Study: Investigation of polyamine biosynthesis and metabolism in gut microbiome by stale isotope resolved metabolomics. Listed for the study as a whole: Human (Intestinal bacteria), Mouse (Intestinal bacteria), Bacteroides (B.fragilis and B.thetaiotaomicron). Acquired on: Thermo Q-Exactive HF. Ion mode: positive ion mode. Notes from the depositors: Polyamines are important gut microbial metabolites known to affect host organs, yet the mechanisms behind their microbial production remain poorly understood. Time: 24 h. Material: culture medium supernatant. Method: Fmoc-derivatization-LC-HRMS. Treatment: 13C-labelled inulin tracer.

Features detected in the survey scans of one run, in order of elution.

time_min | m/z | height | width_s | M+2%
16.91 | 89.0602 | 2.7e6 | 3 | -
16.92 | 104.0497 | 2.6e6 | 3 | -
16.92 | 136.0214 | 2.0e6 | 4 | -
16.92 | 115.1119 | 1.0e6 | 24 | -
16.92 | 129.1274 | 7.8e5 | 21 | -
16.92 | 81.0704 | 2.1e6 | 2 | -
16.93 | 120.0237 | 2.4e6 | 11 | -
16.93 | 137.0596 | 6.3e5 | 53 | -
16.94 | 143.0394 | 2.0e6 | 3 | -
16.94 | 205.0857 | 1.8e6 | 206 | -
16.94 | 145.1222 | 5.3e5 | 205 | -
16.94 | 139.1116 | 1.5e6 | 27 | -
16.95 | 101.0964 | 1.4e6 | 3 | -
16.95 | 275.2578 | 5.6e5 | 206 | -
16.95 | 130.1198 | 8.3e5 | 3 | -
16.96 | 136.0214 | 1.9e6 | 3 | -
16.98 | 130.1990 | 7.8e5 | 4 | -
16.98 | 89.0602 | 2.5e6 | 2 | -
16.98 | 130.0081 | 2.1e6 | 4 | -
16.98 | 106.9922 | 9.8e5 | 15 | -
16.98 | 95.0859 | 6.5e5 | 38 | -
16.99 | 391.2836 | 1.2e6 | 205 | -
16.99 | 137.1322 | 9.4e5 | 42 | -
17.00 | 88.1125 | 2.2e6 | 10 | -
17.00 | 136.0214 | 1.6e6 | 1 | -
17.00 | 130.1184 | 8.5e5 | 2 | -
17.00 | 101.0964 | 1.5e6 | 3 | -
17.01 | 81.0704 | 2.1e6 | 7 | -
17.01 | 130.1999 | 6.4e5 | 1 | -
17.02 | 143.0394 | 2.3e6 | 10 | -
17.02 | 102.0133 | 1.6e6 | 29 | -
17.02 | 131.1565 | 1.0e6 | 2 | -
17.02 | 99.5126 | 9.3e5 | 5 | -
17.02 | 130.1201 | 7.8e5 | 2 | -
17.02 | 116.0528 | 1.9e6 | 7 | -
17.03 | 120.0237 | 2.7e6 | 6 | -
17.04 | 91.0394 | 1.6e6 | 2 | -
17.04 | 85.0653 | 9.2e5 | 29 | -
17.04 | 130.1188 | 7.5e5 | 2 | -
17.05 | 102.0916 | 7.4e5 | 2 | -
17.06 | 80.0500 | 1.2e6 | 6 | -
17.06 | 143.1429 | 8.8e5 | 119 | -
17.07 | 81.0704 | 2.2e6 | 3 | -
17.07 | 79.0548 | 1.6e6 | 2 | -
17.07 | 131.1560 | 8.6e5 | 7 | -
17.07 | 176.0133 | 7.3e5 | 193 | -
17.07 | 183.0803 | 4.9e5 | 206 | -
17.07 | 104.0497 | 2.6e6 | 2 | -
17.07 | 91.0394 | 1.6e6 | 1 | -
17.07 | 214.0893 | 1.2e6 | 206 | -
17.08 | 79.0548 | 1.7e6 | 3 | -
17.08 | 89.0602 | 2.7e6 | 2 | -
17.08 | 87.0445 | 6.5e5 | 10 | -
17.08 | 113.0963 | 5.3e5 | 80 | -
17.09 | 139.1116 | 1.5e6 | 9 | -
17.10 | 120.0237 | 2.6e6 | 5 | -
17.10 | 161.0499 | 7.3e5 | 36 | -
17.10 | 88.0761 | 5.1e5 | 42 | -
17.10 | 114.0915 | 2.8e6 | 8 | -
17.10 | 99.5126 | 8.6e5 | 7 | -
17.12 | 109.1014 | 6.1e5 | 117 | -
17.12 | 81.0704 | 2.1e6 | 4 | -
17.12 | 116.0528 | 1.8e6 | 6 | -
17.12 | 115.1119 | 1.1e6 | 10 | -
17.12 | 87.0809 | 7.7e5 | 36 | -
17.12 | 129.1275 | 7.5e5 | 22 | -
17.12 | 130.1989 | 6.3e5 | 5 | -
17.13 | 89.0602 | 2.8e6 | 3 | -
17.13 | 136.0214 | 1.8e6 | 6 | -
17.13 | 80.0500 | 1.1e6 | 7 | -
17.13 | 106.9922 | 1.1e6 | 8 | -
17.14 | 130.0081 | 2.0e6 | 8 | -
17.14 | 79.0549 | 1.7e6 | 2 | -
17.14 | 85.0653 | 9.2e5 | 16 | -
17.14 | 91.0394 | 1.7e6 | 5 | -
17.14 | 148.0184 | 7.0e5 | 57 | -
17.15 | 97.0651 | 5.3e5 | 84 | -
17.15 | 108.0527 | 1.0e6 | 34 | -
17.16 | 120.0237 | 2.7e6 | 1 | -
17.16 | 143.0394 | 2.0e6 | 10 | -
17.16 | 116.0528 | 1.6e6 | 4 | -
17.17 | 115.1119 | 1.1e6 | 4 | -
17.17 | 130.1188 | 6.4e5 | 3 | -
17.18 | 98.5124 | 1.7e6 | 11 | -
17.18 | 89.0602 | 2.6e6 | 3 | -
17.18 | 120.0237 | 2.4e6 | 2 | -
17.18 | 113.9639 | 1.8e6 | 3 | -
17.19 | 99.5126 | 6.6e5 | 4 | -
17.19 | 130.1989 | 5.9e5 | 4 | -
17.19 | 136.0214 | 1.7e6 | 2 | -
17.19 | 139.1116 | 1.4e6 | 10 | -
17.20 | 149.0448 | 7.0e5 | 26 | -
17.20 | 89.0602 | 2.6e6 | 3 | -
17.21 | 171.1490 | 3.0e6 | 174 | -
17.21 | 130.1182 | 5.2e5 | 2 | -
17.23 | 120.0237 | 2.2e6 | 5 | -
17.23 | 98.5125 | 2.0e6 | 2 | -
17.23 | 81.0704 | 2.0e6 | 3 | -
17.23 | 130.1194 | 5.8e5 | 2 | -
17.23 | 116.0528 | 1.6e6 | 2 | -
17.25 | 89.0602 | 2.5e6 | 2 | -
17.25 | 79.0548 | 1.8e6 | 3 | -
17.25 | 136.0214 | 1.8e6 | 5 | -
17.25 | 101.0964 | 1.4e6 | 4 | -
17.26 | 80.0500 | 1.1e6 | 3 | -
17.26 | 130.1988 | 4.9e5 | 6 | -
17.27 | 116.0528 | 1.7e6 | 2 | -
17.27 | 149.0447 | 6.3e5 | 7 | -
17.27 | 104.0498 | 2.9e6 | 2 | -
17.27 | 130.0081 | 1.8e6 | 4 | -
17.28 | 91.0394 | 1.6e6 | 5 | -
17.28 | 89.0602 | 2.7e6 | 5 | -
17.28 | 130.1549 | 1.3e6 | 3 | -
17.28 | 87.0445 | 5.8e5 | 21 | -
17.29 | 101.0964 | 1.4e6 | 1 | -
17.29 | 149.9773 | 6.8e5 | 128 | -
17.30 | 114.0915 | 2.8e6 | 7 | -
17.30 | 120.0237 | 2.2e6 | 5 | 2
17.30 | 102.0133 | 1.1e6 | 30 | -
17.31 | 81.0704 | 2.1e6 | 3 | -
17.31 | 79.0548 | 1.7e6 | 4 | -
17.31 | 101.0964 | 1.4e6 | 3 | -
17.31 | 130.9662 | 1.1e6 | 2 | -
17.31 | 106.9922 | 9.7e5 | 14 | -
17.32 | 102.1280 | 2.7e6 | 3 | -
17.32 | 130.0081 | 1.6e6 | 2 | -
17.32 | 115.1119 | 9.8e5 | 3 | -
17.32 | 88.1125 | 1.3e6 | 4 | -
17.32 | 80.0500 | 1.0e6 | 3 | -
17.34 | 121.1013 | 7.2e5 | 48 | -
17.34 | 130.1988 | 5.1e5 | 3 | -
17.35 | 136.0214 | 1.8e6 | 3 | -
17.35 | 141.9584 | 1.9e6 | 2 | -
17.36 | 91.0394 | 1.5e6 | 3 | -
17.37 | 80.0500 | 9.7e5 | 2 | -
17.38 | 120.0237 | 1.8e6 | 8 | -
17.38 | 85.0653 | 1.0e6 | 31 | -
17.39 | 89.0602 | 2.6e6 | 3 | -
17.39 | 149.0447 | 6.3e5 | 7 | -
17.39 | 81.0704 | 2.2e6 | 6 | -
17.39 | 148.9768 | 6.3e5 | 12 | -
17.40 | 128.9509 | 2.5e6 | 7 | -
17.43 | 114.0915 | 2.5e6 | 5 | -
17.43 | 130.0080 | 1.5e6 | 3 | -
17.43 | 116.0528 | 1.6e6 | 13 | -
17.43 | 130.1549 | 1.2e6 | 4 | -
17.44 | 130.9662 | 1.6e6 | 9 | -
17.45 | 79.0548 | 1.6e6 | 1 | -
17.46 | 130.1541 | 1.3e6 | 9 | -
17.47 | 130.0080 | 1.4e6 | 4 | -
17.48 | 91.0394 | 1.6e6 | 5 | -
17.48 | 81.0704 | 2.2e6 | 8 | -
17.48 | 79.0548 | 1.8e6 | 9 | -
17.50 | 130.1196 | 4.8e5 | 1 | -
17.50 | 141.9585 | 2.5e6 | 8 | -
17.51 | 130.9662 | 1.9e6 | 4 | -
17.51 | 136.0214 | 1.7e6 | 6 | -
17.51 | 88.1125 | 1.3e6 | 9 | -
17.51 | 87.0045 | 6.0e5 | 14 | -
17.51 | 101.0964 | 1.6e6 | 2 | -
17.51 | 80.0500 | 9.4e5 | 4 | -
17.51 | 149.0447 | 5.9e5 | 2 | -
17.52 | 108.0527 | 9.5e5 | 27 | -
17.53 | 136.0214 | 1.7e6 | 3 | -
17.53 | 154.9900 | 5.1e5 | 28 | -
17.54 | 141.9585 | 2.8e6 | 3 | -
17.54 | 148.9768 | 8.2e5 | 9 | -
17.54 | 130.0081 | 1.3e6 | 1 | -
17.55 | 81.0704 | 2.0e6 | 2 | -
17.55 | 91.0394 | 1.8e6 | 7 | -
17.55 | 130.1541 | 1.1e6 | 9 | -
17.55 | 149.0447 | 6.3e5 | 2 | -
17.55 | 128.9510 | 2.8e6 | 2 | -
17.55 | 106.9922 | 8.4e5 | 2 | -
17.55 | 87.0445 | 5.6e5 | 6 | -
17.56 | 137.1323 | 8.7e5 | 19 | -
17.56 | 130.9663 | 1.9e6 | 3 | -
17.57 | 88.1125 | 1.1e6 | 3 | -
17.57 | 99.0141 | 5.4e5 | 32 | -
17.58 | 139.1116 | 1.4e6 | 19 | -
17.58 | 149.0447 | 6.3e5 | 1 | -
17.58 | 111.9685 | 5.7e5 | 42 | -
17.58 | 89.0602 | 2.8e6 | 6 | -
17.58 | 81.0704 | 2.2e6 | 3 | -
17.59 | 114.0915 | 2.5e6 | 6 | -
17.59 | 97.5147 | 5.1e5 | 29 | -
17.59 | 130.0080 | 1.4e6 | 8 | -
17.60 | 79.0548 | 1.8e6 | 3 | -
17.60 | 121.1013 | 8.3e5 | 22 | -
17.60 | 149.0447 | 5.7e5 | 4 | -
17.60 | 81.0704 | 2.2e6 | 8 | -
17.60 | 87.0809 | 8.2e5 | 37 | -
17.61 | 148.9768 | 9.3e5 | 5 | -
17.61 | 131.1561 | 5.2e5 | 33 | -
17.62 | 136.0214 | 1.7e6 | 5 | -
17.62 | 159.9690 | 1.3e6 | 47 | -
17.63 | 101.0964 | 1.5e6 | 16 | -
17.63 | 87.0445 | 5.8e5 | 15 | -
17.63 | 116.0528 | 1.9e6 | 3 | -
17.63 | 102.0916 | 6.4e5 | 3 | -
